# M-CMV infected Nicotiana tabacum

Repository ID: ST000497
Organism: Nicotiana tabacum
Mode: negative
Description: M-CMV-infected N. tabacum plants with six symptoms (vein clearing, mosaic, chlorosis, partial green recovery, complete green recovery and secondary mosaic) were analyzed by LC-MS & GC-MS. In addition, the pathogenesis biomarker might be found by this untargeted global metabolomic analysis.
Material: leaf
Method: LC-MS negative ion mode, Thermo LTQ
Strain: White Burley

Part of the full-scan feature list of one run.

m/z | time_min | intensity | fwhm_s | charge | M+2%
242.2 | 4.08 | 4.1e4 | 2 | 1 | -
92.9 | 4.16 | 4.3e4 | 74 | - | -
827.4 | 4.16 | 1.1e4 | 3 | 1 | 10
158.1 | 4.16 | 2.4e6 | 2 | 1 | 1
805.4 | 4.16 | 2.2e5 | 2 | 1 | 12
157.2 | 4.17 | 3.9e5 | 2 | - | -
156.3 | 4.17 | 6.8e4 | 3 | - | -
363.1 | 4.17 | 7.2e3 | 3 | 1 | -
327.2 | 4.18 | 1.0e6 | 2 | 1 | 3
655.0 | 4.18 | 4.9e4 | 3 | 1 | 8
349.3 | 4.18 | 1.5e4 | 2 | 1 | 9
155.3 | 4.18 | 1.4e4 | 3 | - | -
410.9 | 4.18 | 7.2e3 | 2 | 1 | -
815.0 | 4.20 | 8.4e3 | 2 | - | -
803.4 | 4.21 | 8.3e3 | 5 | - | -
92.3 | 4.24 | 1.3e4 | 9 | - | -
321.1 | 4.24 | 7.3e3 | 2 | 1 | -
835.4 | 4.29 | 1.2e4 | 2 | 1 | 21
329.3 | 4.30 | 9.6e3 | 2 | 1 | -
399.2 | 4.30 | 8.4e3 | 2 | 1 | -
83.0 | 4.38 | 7.8e3 | 128 | - | -
92.9 | 4.40 | 3.6e4 | 31 | - | -
329.3 | 4.41 | 4.5e5 | 2 | 1 | 3
659.0 | 4.41 | 1.2e4 | 2 | 1 | 11
351.3 | 4.41 | 7.3e3 | 2 | - | -
803.4 | 4.43 | 1.5e5 | 2 | 1 | 13
825.4 | 4.43 | 8.4e3 | 2 | 1 | 18
329.2 | 4.47 | 2.3e4 | 2 | - | -
456.4 | 4.52 | 8.7e3 | 2 | 1 | 11
311.2 | 4.55 | 1.6e4 | 2 | 1 | -
325.2 | 4.57 | 7.4e3 | 2 | 1 | -
146.0 | 4.61 | 7.3e3 | 58 | - | -
579.4 | 4.63 | 1.4e4 | 2 | 1 | -
309.2 | 4.67 | 1.2e4 | 2 | 1 | -
555.4 | 4.69 | 7.3e3 | 2 | 1 | 12
715.0 | 4.74 | 2.0e4 | 2 | 1 | 9
293.2 | 4.76 | 2.8e5 | 2 | 1 | 3
377.0 | 4.76 | 1.3e4 | 2 | 1 | -
586.8 | 4.76 | 7.8e3 | 3 | 1 | -
305.2 | 4.78 | 8.9e3 | 2 | 1 | -
309.2 | 4.80 | 2.3e4 | 6 | 1 | -
447.3 | 4.84 | 1.4e4 | 2 | 1 | -
483.0 | 4.88 | 1.6e4 | 2 | 1 | -
197.1 | 4.89 | 4.1e4 | 2 | 1 | -
423.3 | 4.90 | 7.7e3 | 3 | 1 | -
309.2 | 4.93 | 4.2e4 | 2 | 1 | -
291.2 | 4.95 | 1.4e4 | 2 | - | -
277.2 | 4.95 | 1.2e4 | 2 | 1 | -
263.2 | 4.96 | 8.3e3 | 2 | - | -
265.1 | 4.97 | 1.4e4 | 2 | 1 | -
569.4 | 4.97 | 1.1e4 | 3 | 1 | -
189.2 | 4.99 | 8.9e4 | 2 | - | -
226.2 | 4.99 | 1.2e4 | 2 | - | -
190.2 | 5.00 | 8.4e5 | 2 | 1 | 1
188.5 | 5.00 | 3.3e4 | 1 | - | -
311.3 | 5.00 | 2.0e4 | 6 | 1 | -
291.2 | 5.00 | 1.1e4 | 2 | - | -
323.3 | 5.01 | 9.0e3 | 2 | 1 | -
171.1 | 5.02 | 1.0e4 | 4 | - | -
505.5 | 5.03 | 7.3e3 | 3 | 1 | 28
384.8 | 5.04 | 1.7e4 | 2 | 1 | 10
292.2 | 5.04 | 1.2e4 | 2 | - | -
337.2 | 5.04 | 1.2e4 | 2 | 1 | 18
307.3 | 5.05 | 2.4e4 | 2 | 1 | -
365.4 | 5.05 | 2.2e4 | 1 | 1 | -
309.3 | 5.05 | 1.3e4 | 3 | 1 | -
92.2 | 5.05 | 1.1e4 | 25 | - | -
250.3 | 5.05 | 9.0e3 | 2 | - | -
277.2 | 5.06 | 1.3e4 | 2 | 1 | -
447.2 | 5.09 | 1.8e4 | 1 | 1 | 16
483.2 | 5.09 | 1.4e4 | 2 | 1 | -
437.3 | 5.10 | 9.1e3 | 2 | 1 | -
365.4 | 5.11 | 2.0e4 | 2 | 1 | -
291.3 | 5.13 | 1.1e5 | 1 | 1 | -
194.1 | 5.13 | 1.0e4 | 2 | 1 | -
293.2 | 5.14 | 2.0e5 | 2 | 1 | 3
309.3 | 5.14 | 1.3e4 | 2 | - | -
277.2 | 5.15 | 9.9e3 | 2 | 1 | -
699.2 | 5.15 | 9.2e3 | 2 | 1 | -
607.1 | 5.16 | 1.7e4 | 1 | 1 | 10
381.3 | 5.19 | 8.9e3 | 3 | 1 | -
321.2 | 5.20 | 3.3e4 | 1 | 1 | -
593.2 | 5.20 | 8.2e3 | 2 | - | -
456.8 | 5.21 | 1.1e5 | 1 | 1 | 3
293.3 | 5.21 | 4.2e4 | 2 | 1 | -
263.3 | 5.21 | 1.3e4 | 3 | - | -
351.3 | 5.21 | 9.0e3 | 2 | - | -
635.2 | 5.21 | 9.0e3 | 2 | - | -
295.3 | 5.22 | 6.3e4 | 1 | 1 | -
383.3 | 5.22 | 1.8e4 | 2 | 1 | -
365.3 | 5.22 | 1.3e4 | 2 | - | -
775.6 | 5.22 | 1.0e4 | 4 | 1 | 18
277.3 | 5.22 | 1.0e4 | 2 | 1 | -
193.2 | 5.22 | 6.9e3 | 2 | - | -
633.1 | 5.23 | 2.2e4 | 2 | 1 | -
775.4 | 5.23 | 7.0e3 | 3 | 1 | 27
222.4 | 5.24 | 1.9e4 | 1 | 1 | -
593.2 | 5.24 | 1.0e4 | 2 | - | -
621.2 | 5.25 | 1.8e5 | 1 | 1 | 7
199.2 | 5.26 | 1.2e5 | 2 | 1 | 2
699.2 | 5.26 | 2.9e4 | 2 | 1 | 13
385.2 | 5.27 | 3.3e4 | 2 | 1 | -
323.2 | 5.27 | 7.0e3 | 2 | - | -
277.2 | 5.29 | 5.9e4 | 2 | 1 | -
593.2 | 5.29 | 2.3e4 | 2 | 1 | -
338.9 | 5.29 | 1.3e4 | 2 | - | -
579.1 | 5.29 | 1.3e4 | 2 | 1 | -
307.4 | 5.29 | 9.3e3 | 2 | - | -
249.3 | 5.30 | 1.8e5 | 2 | 1 | -
663.2 | 5.30 | 1.8e4 | 2 | 1 | -
233.2 | 5.30 | 7.2e3 | 2 | - | -
265.2 | 5.30 | 1.9e5 | 2 | 1 | 7
297.3 | 5.30 | 7.2e4 | 2 | 1 | -
327.0 | 5.30 | 5.5e4 | 1 | 1 | 16
299.4 | 5.30 | 3.1e4 | 2 | 1 | -
359.0 | 5.30 | 2.7e4 | 2 | 1 | -
365.4 | 5.30 | 2.3e4 | 2 | 1 | 9
900.4 | 5.30 | 1.1e4 | 2 | - | -
326.3 | 5.30 | 9.2e3 | 2 | - | -
596.5 | 5.30 | 7.5e3 | 3 | - | -
901.0 | 5.31 | 2.4e4 | 2 | - | -
321.2 | 5.31 | 1.6e4 | 2 | 1 | -
635.2 | 5.32 | 4.6e5 | 2 | 1 | 7
551.3 | 5.32 | 8.9e3 | 3 | 1 | -
238.3 | 5.33 | 1.4e4 | 3 | - | -
213.2 | 5.33 | 1.6e7 | 1 | 1 | 1
426.9 | 5.33 | 1.3e6 | 1 | 1 | 3
425.7 | 5.33 | 6.1e4 | 2 | - | -
817.7 | 5.33 | 2.5e4 | 9 | 1 | -
873.3 | 5.33 | 9.3e3 | 9 | - | -
923.4 | 5.33 | 7.7e3 | 3 | - | -
815.7 | 5.34 | 7.7e4 | 8 | - | -
913.4 | 5.34 | 6.1e4 | 13 | 1 | 26
794.7 | 5.34 | 5.8e4 | 10 | 1 | -
874.5 | 5.34 | 8.7e3 | 7 | - | -
323.3 | 5.34 | 7.9e3 | 2 | 1 | -
293.2 | 5.35 | 2.2e5 | 2 | 1 | 2
166.1 | 5.35 | 8.4e3 | 116 | - | -
88.3 | 5.35 | 7.9e3 | 2 | - | -
291.2 | 5.35 | 4.9e4 | 2 | - | -
299.3 | 5.35 | 1.5e4 | 2 | - | -
793.7 | 5.36 | 1.1e5 | 11 | - | -
593.3 | 5.36 | 5.8e4 | 2 | 1 | -
577.4 | 5.36 | 4.1e4 | 3 | 1 | 11
263.3 | 5.36 | 3.7e4 | 2 | 1 | -
816.7 | 5.36 | 3.3e4 | 9 | - | -
677.1 | 5.36 | 3.3e4 | 2 | 1 | 10
518.5 | 5.36 | 1.0e4 | 2 | 1 | -
309.2 | 5.37 | 2.1e4 | 2 | - | -
613.4 | 5.37 | 1.8e4 | 2 | - | -
989.0 | 5.37 | 7.0e3 | 2 | - | -
796.7 | 5.37 | 6.9e3 | 8 | - | -
311.3 | 5.37 | 1.9e5 | 2 | 1 | 8
372.8 | 5.37 | 7.6e4 | 2 | 1 | 12
251.3 | 5.37 | 2.2e4 | 2 | - | -
235.2 | 5.37 | 1.2e4 | 2 | - | -
267.2 | 5.37 | 1.2e4 | 2 | 1 | -
642.8 | 5.37 | 1.1e4 | 3 | 1 | -
372.2 | 5.37 | 1.0e4 | 3 | - | -
395.0 | 5.37 | 8.8e3 | 2 | 1 | -
392.8 | 5.39 | 7.6e3 | 8 | - | -
431.4 | 5.40 | 5.7e4 | 2 | 1 | -
647.6 | 5.40 | 4.2e4 | 2 | - | -
254.5 | 5.40 | 4.6e6 | 2 | 1 | 2
253.5 | 5.40 | 1.1e6 | 2 | - | -
505.3 | 5.40 | 1.9e5 | 2 | 1 | 20
509.4 | 5.40 | 1.6e5 | 1 | 1 | 4
252.4 | 5.40 | 1.5e5 | 2 | - | -
508.4 | 5.40 | 7.6e4 | 1 | - | -
353.4 | 5.40 | 1.4e4 | 2 | - | -
172.4 | 5.40 | 8.2e3 | 5 | - | -
165.0 | 5.41 | 1.8e4 | 245 | - | -
227.3 | 5.42 | 1.7e5 | 2 | 1 | 2
653.4 | 5.42 | 1.4e4 | 2 | 1 | -
635.0 | 5.42 | 1.2e4 | 2 | - | -
277.3 | 5.42 | 1.6e6 | 2 | 1 | 2
485.2 | 5.42 | 5.6e4 | 2 | 1 | 8
295.3 | 5.42 | 4.6e4 | 2 | 1 | -
609.2 | 5.42 | 8.3e3 | 2 | - | -
623.0 | 5.42 | 7.8e3 | 2 | - | -
520.4 | 5.43 | 1.6e4 | 2 | 1 | -
221.2 | 5.43 | 9.5e3 | 2 | - | -
554.7 | 5.43 | 8.7e3 | 3 | - | -
325.4 | 5.43 | 3.2e5 | 2 | 1 | 7
386.9 | 5.43 | 9.8e4 | 2 | 1 | 8
595.4 | 5.43 | 5.2e4 | 2 | 1 | -
386.3 | 5.43 | 2.0e4 | 2 | - | -
670.7 | 5.43 | 1.8e4 | 1 | 1 | -
265.3 | 5.43 | 1.5e4 | 2 | - | -
770.4 | 5.43 | 1.3e4 | 1 | - | -
669.6 | 5.43 | 1.3e4 | 3 | - | -
409.1 | 5.43 | 1.1e4 | 2 | - | -
395.2 | 5.43 | 8.7e3 | 4 | - | -
286.4 | 5.43 | 7.1e3 | 2 | - | -
641.5 | 5.43 | 7.0e3 | 2 | - | -
656.8 | 5.44 | 1.3e4 | 2 | 1 | -
476.6 | 5.44 | 9.6e3 | 2 | - | -
775.3 | 5.45 | 3.7e4 | 8 | 1 | -
293.3 | 5.45 | 2.6e4 | 2 | - | -
379.4 | 5.45 | 2.1e4 | 2 | 1 | -
411.5 | 5.45 | 1.4e4 | 2 | 1 | 16
321.4 | 5.45 | 7.8e3 | 3 | - | -
355.0 | 5.45 | 7.2e3 | 2 | - | -
244.2 | 5.46 | 1.1e4 | 3 | 1 | -
485.2 | 5.46 | 6.0e4 | 2 | 1 | -
595.5 | 5.46 | 2.6e4 | 2 | - | -
301.4 | 5.46 | 1.6e4 | 2 | 1 | -
459.5 | 5.46 | 1.3e4 | 2 | - | -
520.3 | 5.46 | 1.0e4 | 2 | - | -
861.3 | 5.46 | 8.5e3 | 10 | - | -
242.3 | 5.47 | 1.6e4 | 4 | - | -
653.5 | 5.47 | 1.5e4 | 2 | 1 | -
262.4 | 5.47 | 6.9e3 | 3 | - | -
271.3 | 5.48 | 1.3e5 | 2 | 1 | 3
433.4 | 5.48 | 1.2e5 | 2 | 1 | 4
935.4 | 5.48 | 4.9e4 | 7 | 1 | -
157.2 | 5.48 | 1.1e4 | 5 | - | -
507.4 | 5.48 | 8.8e4 | 2 | 1 | 7
269.3 | 5.48 | 2.9e4 | 2 | - | -
297.4 | 5.48 | 1.1e4 | 2 | - | -
241.3 | 5.49 | 6.8e4 | 2 | - | -
555.5 | 5.49 | 4.6e4 | 2 | 1 | 12
481.4 | 5.50 | 2.3e5 | 2 | 1 | -
407.5 | 5.50 | 1.0e4 | 4 | - | -
370.7 | 5.50 | 7.3e3 | 2 | - | -
889.1 | 5.50 | 7.2e3 | 4 | - | -
279.4 | 5.50 | 7.5e5 | 2 | 1 | 3
339.3 | 5.50 | 1.2e5 | 2 | 1 | 8
401.0 | 5.50 | 3.9e4 | 2 | 1 | -
291.4 | 5.50 | 9.9e3 | 2 | - | -
392.4 | 5.50 | 8.0e3 | 6 | - | -
483.5 | 5.51 | 1.6e5 | 2 | 1 | -
886.9 | 5.51 | 1.5e4 | 3 | - | -
400.4 | 5.51 | 1.4e4 | 2 | - | -
613.5 | 5.51 | 7.1e3 | 2 | - | -
675.4 | 5.52 | 3.7e5 | 2 | 1 | 11
253.3 | 5.52 | 1.8e5 | 2 | - | -
920.6 | 5.52 | 7.2e3 | 2 | 1 | -
205.3 | 5.52 | 6.8e4 | 2 | 1 | -
487.4 | 5.52 | 1.2e4 | 2 | - | -
447.5 | 5.53 | 2.5e4 | 6 | - | -
860.9 | 5.53 | 2.1e4 | 5 | - | -
761.7 | 5.53 | 1.3e4 | 4 | - | -
546.9 | 5.53 | 7.0e3 | 1 | 1 | -
305.3 | 5.54 | 6.8e5 | 2 | 1 | 3
331.4 | 5.54 | 3.1e5 | 24 | 1 | -
712.6 | 5.54 | 1.9e5 | 6 | 1 | 16
571.4 | 5.54 | 5.0e4 | 2 | 1 | 8
888.3 | 5.54 | 1.9e4 | 3 | - | -
405.5 | 5.54 | 1.4e4 | 47 | - | -
373.3 | 5.54 | 1.3e4 | 3 | - | -
611.2 | 5.54 | 1.2e4 | 2 | - | -
359.5 | 5.54 | 1.1e4 | 4 | - | -
859.6 | 5.54 | 1.1e4 | 9 | - | -
748.6 | 5.54 | 1.1e4 | 7 | 1 | -
831.0 | 5.54 | 9.7e3 | 3 | - | -
734.7 | 5.54 | 9.4e3 | 6 | 1 | -
691.5 | 5.54 | 7.8e3 | 4 | 1 | -
903.3 | 5.54 | 7.5e3 | 4 | 1 | -
765.6 | 5.54 | 6.9e3 | 2 | 1 | -
406.7 | 5.54 | 1.2e4 | 10 | - | -
267.4 | 5.54 | 1.0e4 | 3 | - | -
316.9 | 5.54 | 1.0e4 | 3 | - | -
393.1 | 5.54 | 8.8e3 | 6 | - | -
902.9 | 5.54 | 7.1e3 | 4 | 1 | -
483.4 | 5.55 | 1.7e5 | 2 | 1 | 5
409.4 | 5.55 | 6.1e4 | 2 | 1 | -
489.4 | 5.55 | 4.1e4 | 2 | 1 | 10
461.4 | 5.55 | 3.5e4 | 2 | 1 | 6
317.4 | 5.55 | 7.1e3 | 3 | - | -
675.3 | 5.56 | 3.0e5 | 2 | 1 | 10
286.5 | 5.56 | 9.3e4 | 2 | 1 | -
285.5 | 5.56 | 3.3e4 | 2 | - | -
697.5 | 5.56 | 1.9e4 | 5 | 1 | -
381.5 | 5.56 | 8.1e3 | 2 | - | -
861.8 | 5.56 | 9.9e3 | 4 | - | -
651.1 | 5.56 | 8.5e3 | 2 | - | -
578.3 | 5.56 | 7.7e3 | 1 | - | -
953.2 | 5.56 | 7.5e3 | 8 | - | -
301.3 | 5.57 | 2.7e4 | 2 | - | -
861.5 | 5.57 | 1.2e4 | 8 | - | -
255.3 | 5.58 | 2.8e6 | 2 | 1 | 2
511.1 | 5.58 | 1.0e5 | 2 | - | -
396.4 | 5.58 | 1.3e4 | 2 | - | -
818.7 | 5.58 | 9.8e3 | 2 | - | -
587.4 | 5.58 | 9.8e3 | 2 | 1 | -
473.5 | 5.58 | 4.5e5 | 1 | 1 | 5
534.9 | 5.58 | 1.7e5 | 2 | 1 | -
509.5 | 5.58 | 4.4e4 | 2 | - | -
804.7 | 5.58 | 1.6e4 | 2 | - | -
830.1 | 5.58 | 1.3e4 | 7 | - | -
877.7 | 5.58 | 9.2e3 | 2 | 1 | -
876.7 | 5.58 | 9.1e3 | 3 | - | -
886.5 | 5.58 | 9.0e3 | 3 | - | -
919.8 | 5.58 | 8.6e3 | 2 | - | -
817.9 | 5.58 | 7.6e3 | 2 | - | -
353.2 | 5.58 | 7.4e3 | 2 | - | -
747.6 | 5.58 | 7.2e3 | 9 | - | -
183.2 | 5.58 | 7.1e3 | 10 | - | -
435.4 | 5.59 | 7.6e3 | 2 | 1 | -
513.3 | 5.60 | 1.6e5 | 2 | 1 | 6
92.3 | 5.60 | 1.4e4 | 4 | - | -
745.6 | 5.60 | 1.2e4 | 7 | 1 | -
495.6 | 5.60 | 8.7e3 | 3 | 1 | -
862.3 | 5.60 | 8.0e3 | 4 | - | -
476.4 | 5.61 | 1.7e4 | 2 | 1 | -
423.5 | 5.61 | 1.1e4 | 2 | - | -
495.4 | 5.61 | 8.3e3 | 5 | 1 | 17
352.5 | 5.61 | 7.5e3 | 1 | - | -
281.3 | 5.62 | 3.6e5 | 2 | 1 | -
179.0 | 5.62 | 4.3e4 | 137 | - | -
759.1 | 5.62 | 7.2e3 | 3 | - | -
677.5 | 5.63 | 3.5e4 | 2 | 1 | -
185.1 | 5.63 | 2.7e4 | 96 | - | -
886.7 | 5.63 | 1.1e4 | 2 | - | -
407.2 | 5.63 | 8.9e3 | 4 | - | -
740.7 | 5.63 | 8.0e3 | 4 | - | -
489.4 | 5.63 | 7.2e3 | 2 | 1 | -
923.3 | 5.63 | 4.4e4 | 3 | - | -
741.5 | 5.63 | 1.2e4 | 6 | 1 | -
392.5 | 5.63 | 8.0e3 | 4 | - | -
269.4 | 5.64 | 3.3e4 | 2 | 1 | -
437.4 | 5.64 | 1.7e4 | 2 | - | -
953.6 | 5.64 | 9.3e3 | 6 | 1 | -
106.1 | 5.64 | 6.8e3 | 6 | - | -
513.3 | 5.65 | 1.1e5 | 2 | 1 | 7
346.4 | 5.65 | 1.1e5 | 47 | 1 | 17
717.7 | 5.65 | 3.2e4 | 42 | 1 | -
645.8 | 5.65 | 2.7e4 | 18 | - | -
380.9 | 5.65 | 1.3e4 | 3 | - | -
858.3 | 5.65 | 7.5e3 | 6 | - | -
830.5 | 5.65 | 7.3e3 | 3 | - | -
795.1 | 5.65 | 7.0e3 | 4 | - | -
349.1 | 5.66 | 8.8e4 | 2 | 1 | 5
831.7 | 5.66 | 6.6e4 | 7 | 1 | -
305.3 | 5.66 | 2.8e4 | 2 | - | -
333.5 | 5.66 | 2.6e4 | 22 | - | -
760.7 | 5.66 | 2.6e4 | 23 | - | -
302.6 | 5.66 | 2.4e4 | 2 | - | -
476.5 | 5.66 | 2.2e4 | 2 | 1 | -
299.4 | 5.66 | 2.1e4 | 2 | 1 | -
518.7 | 5.66 | 1.1e4 | 11 | - | -
367.5 | 5.66 | 1.0e4 | 4 | 1 | -
303.5 | 5.66 | 8.6e3 | 2 | - | -
829.6 | 5.66 | 8.0e3 | 4 | - | -
219.3 | 5.66 | 1.1e5 | 2 | 1 | 2
727.6 | 5.66 | 9.3e3 | 2 | - | -
379.5 | 5.66 | 6.8e3 | 5 | - | -
833.7 | 5.67 | 2.1e4 | 11 | - | -
106.8 | 5.67 | 1.7e4 | 60 | - | -
926.6 | 5.67 | 1.2e4 | 8 | - | -
937.6 | 5.68 | 6.8e5 | 7 | 1 | -
336.5 | 5.68 | 9.8e4 | 3 | 1 | 4
411.9 | 5.68 | 7.0e4 | 3 | 1 | 4
922.8 | 5.68 | 2.3e4 | 3 | - | -
269.3 | 5.68 | 5.3e4 | 2 | 1 | -
398.1 | 5.68 | 3.1e4 | 3 | 1 | -
677.5 | 5.68 | 2.1e4 | 2 | 1 | -
790.7 | 5.68 | 1.0e4 | 40 | - | -
759.7 | 5.69 | 4.2e4 | 40 | - | -
816.4 | 5.69 | 1.5e4 | 5 | 1 | -
295.5 | 5.69 | 7.5e3 | 2 | - | -
723.6 | 5.69 | 7.1e3 | 4 | 1 | -
923.6 | 5.70 | 7.5e4 | 6 | 1 | -
647.8 | 5.70 | 4.1e4 | 30 | - | -
594.1 | 5.70 | 2.6e4 | 2 | 1 | -
517.6 | 5.70 | 2.2e4 | 36 | - | -
561.7 | 5.70 | 1.8e4 | 8 | - | -
816.8 | 5.70 | 1.2e4 | 5 | - | -
392.9 | 5.70 | 1.2e4 | 7 | - | -
580.4 | 5.70 | 9.9e3 | 2 | - | -
834.7 | 5.70 | 8.8e3 | 8 | - | -
621.8 | 5.70 | 7.6e3 | 10 | - | -
773.3 | 5.70 | 5.2e5 | 6 | 1 | 13
937.0 | 5.71 | 1.8e5 | 7 | - | -
861.6 | 5.71 | 1.2e4 | 5 | 1 | -
816.0 | 5.71 | 1.2e4 | 4 | - | -
817.3 | 5.71 | 1.1e4 | 3 | - | -
357.2 | 5.71 | 8.3e3 | 7 | - | -
646.8 | 5.72 | 7.8e4 | 29 | - | -
839.7 | 5.72 | 2.1e4 | 4 | 1 | 26
772.7 | 5.73 | 6.1e4 | 2 | - | -
711.1 | 5.74 | 5.2e4 | 1 | - | -
697.2 | 5.74 | 1.9e4 | 1 | 1 | -
515.4 | 5.74 | 1.1e4 | 2 | 1 | -
445.5 | 5.75 | 1.7e5 | 47 | - | -
653.4 | 5.75 | 4.4e4 | 2 | 1 | 16
394.9 | 5.75 | 2.3e4 | 2 | - | -
406.7 | 5.75 | 1.2e4 | 24 | - | -
351.2 | 5.75 | 1.0e4 | 2 | - | -
277.4 | 5.75 | 9.2e3 | 3 | - | -
394.2 | 5.75 | 7.3e3 | 3 | - | -
415.6 | 5.75 | 6.7e3 | 4 | - | -
403.5 | 5.75 | 8.5e4 | 43 | - | -
599.3 | 5.75 | 7.0e4 | 2 | 1 | 9
272.3 | 5.75 | 7.5e3 | 2 | - | -
819.7 | 5.76 | 3.8e4 | 8 | 1 | 25
511.5 | 5.76 | 9.6e3 | 2 | - | -
357.0 | 5.76 | 9.5e3 | 1 | - | -
661.8 | 5.76 | 6.9e3 | 13 | - | -
